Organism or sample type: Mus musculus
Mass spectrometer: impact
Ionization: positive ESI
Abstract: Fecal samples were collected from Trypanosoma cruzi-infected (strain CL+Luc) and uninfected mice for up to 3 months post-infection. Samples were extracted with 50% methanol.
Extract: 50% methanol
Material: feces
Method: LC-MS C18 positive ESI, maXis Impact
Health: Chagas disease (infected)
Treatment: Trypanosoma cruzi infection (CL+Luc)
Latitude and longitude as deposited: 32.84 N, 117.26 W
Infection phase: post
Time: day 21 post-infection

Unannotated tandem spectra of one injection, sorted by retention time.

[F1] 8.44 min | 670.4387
peak 117.0619 2
peak 117.0983 5
peak 175.1382 3
peak 447.2552 4
peak 447.2884 3
peak 563.3332 2
peak 610.0682 3
peak 641.4363 2
peak 641.9398 2
peak 670.4383 100

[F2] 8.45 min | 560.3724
peak 117.0982 47
peak 363.1643 79
peak 389.2499 65
peak 447.2951 48
peak 454.2677 48
peak 483.2915 47
peak 557.3661 72
peak 557.6959 100
peak 558.0305 60
peak 558.3823 51

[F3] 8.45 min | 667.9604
peak 117.0971 51
peak 175.1360 52
peak 389.2137 27
peak 389.2526 28
peak 505.3269 27
peak 641.4445 28
peak 664.4442 32
peak 664.7665 97
peak 665.1002 100
peak 665.4332 83

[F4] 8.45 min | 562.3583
peak 117.0971 12
peak 331.2132 9
peak 389.2523 8
peak 396.2180 9
peak 447.2998 16
peak 559.1327 33
peak 559.3826 21
peak 560.1342 36
peak 560.3861 8
peak 562.3593 100

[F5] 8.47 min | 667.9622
peak 117.0967 44
peak 175.1389 30
peak 389.2523 33
peak 605.7409 28
peak 610.0800 42
peak 610.4036 35
peak 664.4514 40
peak 664.7632 100
peak 665.1003 95
peak 665.4322 43

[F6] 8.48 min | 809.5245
peak 99.0867 4
peak 117.0981 13
peak 157.1087 4
peak 175.1386 7
peak 233.1763 4
peak 389.2558 4
peak 447.2974 5
peak 667.3936 4
peak 725.4299 4
peak 809.5269 100

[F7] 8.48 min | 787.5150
peak 117.0970 10
peak 157.1282 4
peak 175.1377 8
peak 186.1300 4
peak 233.1777 4
peak 313.2033 3
peak 389.2589 5
peak 447.2958 5
peak 623.3702 3
peak 787.5132 100

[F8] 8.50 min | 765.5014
peak 103.0448 5
peak 117.0977 9
peak 157.1096 4
peak 157.1264 3
peak 175.1396 6
peak 186.1303 4
peak 233.1824 4
peak 389.2565 5
peak 447.2969 4
peak 765.5000 100

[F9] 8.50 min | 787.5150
peak 99.0882 4
peak 117.0974 11
peak 157.1085 6
peak 157.1282 3
peak 175.1379 9
peak 186.1294 4
peak 313.2050 4
peak 447.2931 4
peak 739.4422 4
peak 787.5131 100

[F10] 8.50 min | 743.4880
peak 117.0980 10
peak 175.1393 7
peak 186.1302 5
peak 233.1802 4
peak 313.2028 4
peak 361.1859 3
peak 389.2531 5
peak 447.2979 4
peak 593.3530 3
peak 743.4876 100

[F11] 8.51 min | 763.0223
peak 103.0449 37
peak 108.0928 37
peak 117.0967 84
peak 157.1275 43
peak 175.1382 100
peak 186.1284 50
peak 233.1796 65
peak 447.2959 37
peak 579.3340 38
peak 759.5197 36

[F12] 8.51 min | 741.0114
peak 115.0813 41
peak 117.0978 100
peak 157.1084 43
peak 157.1281 39
peak 175.1382 94
peak 186.1287 52
peak 233.1787 54
peak 389.2520 38
peak 447.2926 68
peak 737.4798 50

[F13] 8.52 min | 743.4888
peak 117.0976 8
peak 175.1383 5
peak 186.1293 3
peak 233.1787 5
peak 389.2534 4
peak 447.2957 4
peak 477.2677 3
peak 593.3500 3
peak 709.4373 3
peak 743.4879 100

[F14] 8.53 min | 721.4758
peak 117.0966 8
peak 175.1386 3
peak 186.1307 3
peak 233.1791 4
peak 389.2548 3
peak 447.2969 3
peak 549.3288 3
peak 665.4071 3
peak 718.4628 5
peak 721.4736 100

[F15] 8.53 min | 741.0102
peak 99.0881 26
peak 103.0449 24
peak 117.0970 100
peak 157.1077 22
peak 175.1373 62
peak 186.1293 26
peak 389.2515 34
peak 447.2903 27
peak 505.3375 27
peak 737.4989 39

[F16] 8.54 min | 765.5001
peak 87.0511 5
peak 115.0824 4
peak 117.0968 11
peak 157.1086 4
peak 157.1262 4
peak 175.1382 6
peak 233.1781 6
peak 389.2512 5
peak 753.4623 4
peak 765.4999 100

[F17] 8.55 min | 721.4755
peak 103.0451 3
peak 117.0973 6
peak 175.1366 3
peak 389.2537 4
peak 433.2448 3
peak 447.2948 3
peak 491.2860 3
peak 549.3235 3
peak 665.4080 3
peak 721.4731 100

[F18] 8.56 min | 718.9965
peak 103.0451 62
peak 117.0975 90
peak 157.1277 73
peak 175.1375 100
peak 186.1302 55
peak 389.2560 59
peak 433.2401 47
peak 447.2918 62
peak 491.2836 48
peak 607.3701 57

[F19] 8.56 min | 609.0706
peak 117.0975 46
peak 175.1402 34
peak 233.1790 24
peak 313.2027 22
peak 389.2552 39
peak 447.2968 26
peak 451.2167 24
peak 606.0594 100
peak 606.3993 94
peak 606.7346 96

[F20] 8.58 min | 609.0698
peak 117.0973 25
peak 331.2118 27
peak 389.2552 32
peak 447.2969 35
peak 567.3006 18
peak 605.7085 19
peak 606.0629 100
peak 606.3939 61
peak 606.7286 49
peak 607.0623 19

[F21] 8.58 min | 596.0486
peak 115.0807 6
peak 117.0982 13
peak 175.1395 7
peak 313.2003 8
peak 389.2545 13
peak 407.1899 9
peak 447.2980 13
peak 505.3363 10
peak 581.3206 6
peak 596.0475 100

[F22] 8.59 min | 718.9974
peak 103.0447 57
peak 117.0973 100
peak 157.1301 66
peak 175.1388 93
peak 233.1783 60
peak 389.2568 60
peak 491.2851 57
peak 659.1151 67
peak 715.4803 74
peak 716.7587 64

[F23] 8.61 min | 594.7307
peak 117.0974 46
peak 175.1371 20
peak 313.2047 28
peak 389.2540 29
peak 447.2927 27
peak 505.3440 29
peak 523.2740 20
peak 591.3909 70
peak 591.7224 100
peak 592.0571 57

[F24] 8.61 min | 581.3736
peak 117.0978 15
peak 175.1377 9
peak 331.2106 7
peak 363.1663 9
peak 389.2563 11
peak 421.2054 6
peak 447.2960 14
peak 505.3401 10
peak 537.2878 5
peak 581.3721 100

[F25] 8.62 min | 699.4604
peak 117.0966 8
peak 175.1373 3
peak 186.1304 4
peak 233.1780 4
peak 505.3006 4
peak 621.3867 4
peak 697.0826 7
peak 697.4176 5
peak 697.7541 5
peak 699.4606 100

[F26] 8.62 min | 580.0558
peak 117.0974 47
peak 175.1359 32
peak 389.2527 53
peak 447.2984 78
peak 505.3404 35
peak 512.3052 27
peak 576.7051 100
peak 577.0454 90
peak 577.3832 90
peak 577.7080 57

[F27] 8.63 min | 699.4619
peak 117.0984 7
peak 175.1383 5
peak 447.2954 4
peak 505.3324 3
peak 563.3431 4
peak 670.4578 3
peak 697.0881 4
peak 697.4284 3
peak 697.7567 5
peak 699.4605 100

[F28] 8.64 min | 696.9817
peak 99.0883 45
peak 115.0818 65
peak 117.0605 53
peak 117.0978 100
peak 133.0921 53
peak 175.1369 65
peak 389.2256 57
peak 389.2534 64
peak 505.3322 49
peak 690.0942 52

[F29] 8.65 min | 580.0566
peak 117.0971 27
peak 331.2125 15
peak 389.2550 34
peak 425.2432 13
peak 447.2968 34
peak 563.3774 14
peak 576.7128 82
peak 577.0442 100
peak 577.3762 65
peak 577.7119 22

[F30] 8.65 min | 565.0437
peak 87.0523 29
peak 117.0984 45
peak 175.1369 47
peak 389.2477 45
peak 447.2972 55
peak 505.3408 31
peak 562.0300 74
peak 562.3709 100
peak 562.6989 50
peak 563.3741 52

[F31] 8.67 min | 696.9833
peak 117.0976 62
peak 175.1385 65
peak 371.2443 37
peak 447.2944 57
peak 505.2991 37
peak 639.4259 42
peak 639.7664 43
peak 693.4738 100
peak 693.9789 42
peak 694.4312 37

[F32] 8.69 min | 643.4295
peak 117.0979 12
peak 175.1383 11
peak 233.1789 10
peak 389.2537 8
peak 640.0824 33
peak 640.4222 68
peak 640.7567 23
peak 640.9296 28
peak 641.0673 9
peak 641.4349 100

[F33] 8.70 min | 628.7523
peak 117.0973 48
peak 133.0911 45
peak 175.1373 58
peak 389.2484 46
peak 447.2958 42
peak 505.3405 37
peak 625.4040 74
peak 625.7397 100
peak 626.0720 40
peak 626.4003 35

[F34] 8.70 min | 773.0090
peak 115.0836 4
peak 117.0976 10
peak 157.1255 4
peak 175.1385 5
peak 389.2533 4
peak 419.2272 3
peak 447.2966 6
peak 593.3543 4
peak 709.4384 4
peak 773.0094 100

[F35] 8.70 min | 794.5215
peak 117.0963 10
peak 157.1106 5
peak 157.1242 4
peak 175.1387 12
peak 186.1299 4
peak 233.1787 6
peak 447.2964 5
peak 679.4620 4
peak 695.4232 4
peak 794.5220 100

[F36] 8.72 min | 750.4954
peak 117.0965 8
peak 175.1373 6
peak 389.2528 4
peak 447.2951 4
peak 505.3359 3
peak 747.4859 14
peak 747.8239 10
peak 748.1572 8
peak 748.4879 5
peak 750.4963 100

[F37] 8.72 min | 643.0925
peak 117.0971 15
peak 389.2537 11
peak 447.2969 9
peak 585.7303 9
peak 640.0868 77
peak 640.4195 100
peak 640.7558 48
peak 640.9274 19
peak 641.0898 23
peak 641.4357 60

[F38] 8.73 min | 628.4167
peak 117.0979 25
peak 389.2522 29
peak 447.2970 32
peak 505.3369 20
peak 570.7233 19
peak 625.3375 19
peak 625.4124 100
peak 625.7435 85
peak 626.0757 54
peak 626.4120 41

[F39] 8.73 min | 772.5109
peak 117.0968 12
peak 157.1289 8
peak 175.1386 9
peak 233.1787 5
peak 389.2545 6
peak 447.2944 6
peak 477.2695 4
peak 505.3339 4
peak 651.3920 4
peak 772.5081 100

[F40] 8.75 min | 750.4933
peak 117.0971 8
peak 186.1295 3
peak 233.1802 4
peak 447.2926 4
peak 665.4141 4
peak 747.4845 7
peak 747.8226 11
peak 748.1595 6
peak 748.4843 3
peak 750.4948 100

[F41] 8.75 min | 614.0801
peak 87.0510 21
peak 115.0829 21
peak 117.0974 44
peak 175.1376 31
peak 389.2523 35
peak 447.2929 30
peak 505.3348 25
peak 610.7307 59
peak 611.0670 100
peak 611.4040 49

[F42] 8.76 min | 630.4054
peak 117.0962 14
peak 175.1381 14
peak 313.2021 10
peak 389.2518 18
peak 411.2331 9
peak 447.2950 21
peak 505.3395 15
peak 570.7184 11
peak 571.0573 11
peak 630.4045 100

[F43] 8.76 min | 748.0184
peak 99.0871 37
peak 117.0978 49
peak 389.2532 29
peak 447.2960 35
peak 688.1207 28
peak 744.5062 32
peak 744.8495 93
peak 745.1855 100
peak 745.5189 85
peak 745.8517 49

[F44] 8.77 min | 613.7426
peak 103.0467 16
peak 117.0975 19
peak 175.1377 15
peak 389.2550 22
peak 447.2946 24
peak 505.3364 16
peak 610.7318 100
peak 611.0699 91
peak 611.4051 50
peak 611.7394 19

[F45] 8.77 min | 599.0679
peak 103.0451 28
peak 117.0977 44
peak 175.1369 55
peak 331.2104 32
peak 389.2531 37
peak 447.2915 40
peak 505.3342 27
peak 596.0589 100
peak 596.3959 89
peak 596.7262 66

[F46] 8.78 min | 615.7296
peak 117.0969 9
peak 133.0928 8
peak 175.1365 8
peak 313.2017 10
peak 331.2062 7
peak 389.2527 11
peak 407.1939 9
peak 447.2922 18
peak 505.3321 11
peak 615.7286 100

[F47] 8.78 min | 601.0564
peak 117.0957 14
peak 175.1385 10
peak 363.1674 9
peak 371.2487 8
peak 389.2524 11
peak 421.2059 8
peak 425.2496 8
peak 447.2943 15
peak 505.3316 13
peak 601.0550 100

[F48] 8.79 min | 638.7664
peak 117.0977 85
peak 133.0934 46
peak 175.1378 65
peak 389.2529 45
peak 447.2977 100
peak 505.3386 68
peak 563.3829 45
peak 635.4089 50
peak 635.7330 30
peak 636.7234 34

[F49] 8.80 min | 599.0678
peak 117.0965 26
peak 175.1387 17
peak 313.2025 17
peak 389.2560 27
peak 447.2956 20
peak 596.0590 100
peak 596.3886 98
peak 596.7260 48
peak 597.0674 16
peak 597.3984 23

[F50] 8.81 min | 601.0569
peak 117.0971 20
peak 175.1396 8
peak 363.1678 11
peak 371.2425 9
peak 389.2530 19
peak 447.2983 16
peak 505.3384 16
peak 563.3763 10
peak 599.3720 8
peak 601.0535 100

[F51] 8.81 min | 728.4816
peak 99.0877 4
peak 117.0968 8
peak 157.1263 4
peak 175.1382 4
peak 186.1286 3
peak 389.2522 4
peak 505.3029 4
peak 505.3329 5
peak 679.4293 3
peak 728.4819 100

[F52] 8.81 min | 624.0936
peak 103.0448 19
peak 117.0974 51
peak 175.1380 29
peak 389.2508 26
peak 447.2950 33
peak 563.3791 20
peak 611.3607 20
peak 620.7252 20
peak 621.4063 26
peak 622.0292 100

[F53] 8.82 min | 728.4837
peak 117.0969 12
peak 157.1095 3
peak 175.1378 7
peak 233.1757 3
peak 389.2193 3
peak 389.2543 5
peak 447.2961 5
peak 563.3755 3
peak 679.4238 4
peak 728.4820 100

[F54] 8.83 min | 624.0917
peak 115.0825 30
peak 117.0971 57
peak 175.1379 29
peak 389.2546 45
peak 447.2916 39
peak 563.3736 29
peak 611.3622 26
peak 620.7399 30
peak 621.4120 43
peak 622.0302 100

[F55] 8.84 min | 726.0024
peak 117.0968 100
peak 175.1392 48
peak 233.1784 31
peak 389.2534 36
peak 505.3372 42
peak 563.3441 33
peak 722.4916 34
peak 722.7951 56
peak 723.4647 33
peak 724.1276 34

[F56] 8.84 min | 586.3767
peak 117.0978 19
peak 299.1421 100
peak 300.1466 13
peak 371.2398 10
peak 389.2519 13
peak 447.2973 19
peak 505.3318 11
peak 582.8704 12
peak 583.3876 11
peak 586.3788 81

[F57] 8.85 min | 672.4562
peak 117.0959 8
peak 133.0930 6
peak 175.1381 7
peak 389.2556 5
peak 614.7504 7
peak 615.0854 8
peak 669.4484 31
peak 669.7595 5
peak 669.9534 18
peak 670.4566 100

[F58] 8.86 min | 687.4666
peak 115.0827 45
peak 117.0974 67
peak 157.1288 43
peak 175.1375 79
peak 629.4302 95
peak 629.7559 100
peak 630.0912 47
peak 679.7565 42
peak 680.0915 55
peak 680.4352 40

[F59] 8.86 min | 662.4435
peak 117.0973 24
peak 133.0938 12
peak 175.1371 19
peak 505.3402 17
peak 563.3826 12
peak 659.4301 99
peak 659.7642 100
peak 660.1026 64
peak 660.4362 37
peak 660.7720 20

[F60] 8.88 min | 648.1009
peak 117.0957 17
peak 175.1398 20
peak 389.2563 29
peak 447.2935 20
peak 625.3469 19
peak 644.7541 85
peak 645.0914 100
peak 645.4263 77
peak 645.7611 40
peak 646.0681 19

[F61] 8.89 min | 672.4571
peak 99.0871 7
peak 117.0978 13
peak 175.1371 8
peak 447.2895 7
peak 505.3362 7
peak 614.7476 9
peak 615.0787 11
peak 669.4481 32
peak 669.9520 21
peak 670.4570 100

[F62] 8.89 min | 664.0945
peak 117.0973 18
peak 175.1395 24
peak 371.2438 16
peak 389.2515 38
peak 447.2924 16
peak 505.3369 23
peak 563.3777 17
peak 621.4271 13
peak 660.4334 17
peak 664.0904 100

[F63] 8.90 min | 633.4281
peak 117.0976 89
peak 175.1388 58
peak 233.1803 51
peak 447.2855 54
peak 505.3414 51
peak 630.0772 76
peak 630.4160 100
peak 630.7520 61
peak 631.0601 66
peak 631.3992 63

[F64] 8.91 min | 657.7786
peak 117.0971 100
peak 133.0933 64
peak 157.1276 52
peak 175.1379 65
peak 233.1781 55
peak 389.2593 51
peak 419.2616 49
peak 447.2928 63
peak 654.4178 47
peak 654.7488 62

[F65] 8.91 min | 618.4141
peak 117.0965 98
peak 175.1395 71
peak 363.1649 38
peak 389.2538 81
peak 447.2925 85
peak 505.3351 59
peak 615.3955 100
peak 615.7292 95
peak 616.0676 47
peak 616.3848 47

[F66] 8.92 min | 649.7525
peak 115.0816 10
peak 117.0966 18
peak 175.1398 18
peak 389.2505 19
peak 447.2935 18
peak 498.2928 9
peak 505.3337 14
peak 563.3790 17
peak 590.0659 18
peak 649.7513 100

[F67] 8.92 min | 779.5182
peak 117.0977 10
peak 157.1279 4
peak 175.1379 9
peak 186.1281 6
peak 233.1794 6
peak 389.2521 6
peak 447.2967 6
peak 563.3830 4
peak 723.4478 4
peak 779.5181 100

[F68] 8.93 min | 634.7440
peak 99.0873 9
peak 117.0973 25
peak 175.1376 11
peak 313.2020 8
peak 389.2535 18
peak 407.1909 10
peak 447.2965 18
peak 505.3338 13
peak 563.3749 10
peak 634.7422 100

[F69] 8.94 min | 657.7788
peak 117.0968 100
peak 175.1390 56
peak 233.1801 40
peak 389.2549 41
peak 447.2932 69
peak 505.3360 73
peak 621.4187 46
peak 654.4170 57
peak 655.4309 42
peak 655.9391 44

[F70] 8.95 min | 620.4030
peak 117.0970 11
peak 175.1387 7
peak 233.1795 8
peak 331.2140 10
peak 363.1692 7
peak 389.2513 11
peak 447.2980 15
peak 505.3355 9
peak 563.3754 9
peak 620.4007 100

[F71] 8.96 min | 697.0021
peak 117.0978 100
peak 157.1288 45
peak 175.1385 100
peak 233.1805 46
peak 389.2532 83
peak 447.2960 89
peak 505.3365 91
peak 563.3794 48
peak 621.4155 62
peak 695.4442 39

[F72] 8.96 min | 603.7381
peak 87.0510 40
peak 117.0978 64
peak 389.2520 42
peak 447.2955 100
peak 505.3336 53
peak 563.3744 75
peak 600.7308 78
peak 601.0619 66
peak 601.3983 52
peak 601.7269 53

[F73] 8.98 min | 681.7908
peak 117.0975 100
peak 157.1282 41
peak 175.1365 85
peak 177.1177 53
peak 619.7537 53
peak 678.7697 52
peak 679.1015 64
peak 679.4520 50
peak 679.7606 46
peak 680.0942 66

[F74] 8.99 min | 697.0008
peak 117.0978 100
peak 175.1383 64
peak 233.1787 54
peak 389.2523 61
peak 447.2969 69
peak 505.3355 54
peak 563.3773 71
peak 693.4552 77
peak 693.7886 87
peak 694.1302 64

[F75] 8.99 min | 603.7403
peak 117.0969 33
peak 313.1995 13
peak 377.1757 18
peak 389.2550 16
peak 447.2961 35
peak 505.3406 21
peak 600.7287 92
peak 601.0647 100
peak 601.4005 43
peak 601.7355 31

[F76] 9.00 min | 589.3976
peak 87.0504 46
peak 117.0970 57
peak 157.1269 36
peak 299.1444 100
peak 300.1464 74
peak 389.2524 63
peak 447.2940 49
peak 586.0519 51
peak 586.3925 52
peak 586.7186 43

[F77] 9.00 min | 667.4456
peak 99.0875 75
peak 117.0973 93
peak 175.1372 87
peak 389.2546 47
peak 505.3335 44
peak 664.0870 67
peak 664.4290 100
peak 664.7668 68
peak 665.0874 67
peak 665.4152 65

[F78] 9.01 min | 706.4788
peak 87.0511 31
peak 99.0879 44
peak 117.0983 100
peak 133.0921 46
peak 175.1401 51
peak 177.1180 41
peak 505.3339 31
peak 648.7693 39
peak 649.0989 55
peak 699.0967 32

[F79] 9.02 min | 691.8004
peak 99.0878 43
peak 115.0826 43
peak 117.0978 100
peak 133.0915 52
peak 175.1388 87
peak 233.1786 45
peak 447.2953 55
peak 634.4306 51
peak 688.7838 47
peak 689.4446 56

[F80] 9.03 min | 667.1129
peak 117.0975 54
peak 175.1377 46
peak 233.1783 32
peak 389.2511 35
peak 505.3339 34
peak 664.0984 100
peak 664.4349 73
peak 664.7683 58
peak 665.0737 32
peak 665.4100 41

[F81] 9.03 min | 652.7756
peak 87.0514 38
peak 103.0439 44
peak 117.0974 66
peak 447.2947 50
peak 563.3833 39
peak 649.4191 100
peak 649.7561 64
peak 650.0894 52
peak 650.4020 61
peak 650.7422 44

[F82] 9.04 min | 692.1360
peak 87.0513 39
peak 115.0810 50
peak 117.0975 100
peak 133.0923 36
peak 157.1279 46
peak 175.1386 63
peak 177.1196 33
peak 389.2524 38
peak 447.2939 52
peak 634.4276 41

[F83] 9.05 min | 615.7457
peak 117.0979 11
peak 175.1387 11
peak 331.2043 9
peak 389.2505 23
peak 447.2907 21
peak 505.3370 15
peak 563.3712 11
peak 581.3547 8
peak 614.0437 8
peak 615.7422 100

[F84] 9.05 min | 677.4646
peak 87.0512 29
peak 89.0663 31
peak 115.0812 29
peak 117.0974 100
peak 133.0914 45
peak 175.1383 72
peak 447.2942 44
peak 505.3431 28
peak 674.1031 58
peak 674.4412 77

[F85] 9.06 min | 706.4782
peak 115.0824 46
peak 117.0975 100
peak 175.1392 36
peak 447.2995 34
peak 505.3364 35
peak 648.7606 39
peak 649.1045 43
peak 699.1039 36
peak 703.1183 35
peak 703.4576 40

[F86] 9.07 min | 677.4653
peak 99.0868 56
peak 117.0976 100
peak 133.0913 63
peak 157.1263 53
peak 175.1375 67
peak 177.1184 46
peak 505.3312 50
peak 507.3182 43
peak 653.4158 43
peak 674.4439 58

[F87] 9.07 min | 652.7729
peak 117.0970 39
peak 157.1283 30
peak 175.1387 42
peak 389.2549 32
peak 447.2937 29
peak 649.4263 69
peak 649.7645 100
peak 650.0922 59
peak 650.4266 47
peak 650.7505 27

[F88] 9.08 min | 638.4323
peak 87.0512 100
peak 117.0975 91
peak 157.1262 47
peak 175.1386 48
peak 447.2943 58
peak 505.3410 44
peak 563.3768 38
peak 635.4109 52
peak 636.0618 51
peak 636.1489 41

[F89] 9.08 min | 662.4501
peak 117.0967 94
peak 133.0918 49
peak 157.1289 42
peak 175.1385 63
peak 389.2536 35
peak 447.2908 52
peak 659.4319 100
peak 659.6990 34
peak 659.9482 41
peak 660.0935 37

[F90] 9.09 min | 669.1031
peak 117.0979 25
peak 175.1391 15
peak 313.2023 10
peak 389.2560 13
peak 447.2957 17
peak 505.3286 10
peak 563.3757 12
peak 609.4150 18
peak 609.7503 18
peak 669.1000 100

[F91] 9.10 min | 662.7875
peak 87.0516 40
peak 89.0663 50
peak 117.0968 100
peak 133.0919 48
peak 175.1382 72
peak 177.1163 45
peak 447.2963 64
peak 505.3377 51
peak 659.4332 51
peak 659.7654 42

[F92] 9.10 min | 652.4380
peak 117.0967 22
peak 175.1386 14
peak 389.2540 15
peak 447.2963 13
peak 505.3380 11
peak 649.0804 12
peak 649.4320 100
peak 649.7637 79
peak 650.0969 58
peak 650.4232 22

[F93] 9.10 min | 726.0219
peak 117.0975 100
peak 175.1387 64
peak 389.2520 72
peak 447.2945 73
peak 505.3379 66
peak 621.4216 48
peak 679.4603 47
peak 722.8074 67
peak 723.1385 69
peak 723.4791 59

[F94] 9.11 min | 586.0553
peak 117.0979 13
peak 133.0924 11
peak 157.1122 7
peak 299.1430 17
peak 301.1590 22
peak 331.2117 7
peak 389.2536 13
peak 447.2950 16
peak 551.3405 7
peak 586.0571 100

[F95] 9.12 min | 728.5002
peak 117.0969 8
peak 175.1375 6
peak 186.1280 3
peak 389.2542 6
peak 447.2943 7
peak 505.3367 8
peak 563.3795 6
peak 621.4190 4
peak 679.4617 4
peak 728.5000 100

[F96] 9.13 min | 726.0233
peak 117.0974 100
peak 175.1384 77
peak 233.1804 49
peak 389.2534 62
peak 447.2957 75
peak 505.3368 78
peak 563.3785 53
peak 621.4205 51
peak 679.4645 50
peak 722.8019 50

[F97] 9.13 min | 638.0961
peak 87.0516 23
peak 117.0981 26
peak 389.2537 18
peak 447.2934 15
peak 505.3367 18
peak 634.7537 86
peak 635.0900 100
peak 635.4243 71
peak 635.7570 36
peak 636.0852 16

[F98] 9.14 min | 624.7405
peak 87.0534 8
peak 117.0966 16
peak 175.1390 9
peak 331.2104 11
peak 389.2500 10
peak 447.2949 15
peak 505.3313 12
peak 621.4208 9
peak 622.0291 20
peak 624.7396 100

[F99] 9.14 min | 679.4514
peak 117.0980 25
peak 175.1380 19
peak 389.2560 22
peak 447.2924 25
peak 505.3345 16
peak 563.3791 17
peak 677.0804 24
peak 677.4120 47
peak 677.7473 24
peak 679.4506 100

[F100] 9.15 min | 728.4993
peak 117.0973 6
peak 175.1384 6
peak 186.1291 3
peak 389.2529 6
peak 447.2955 8
peak 505.3365 7
peak 563.3799 6
peak 621.4191 5
peak 679.4614 4
peak 728.4989 100
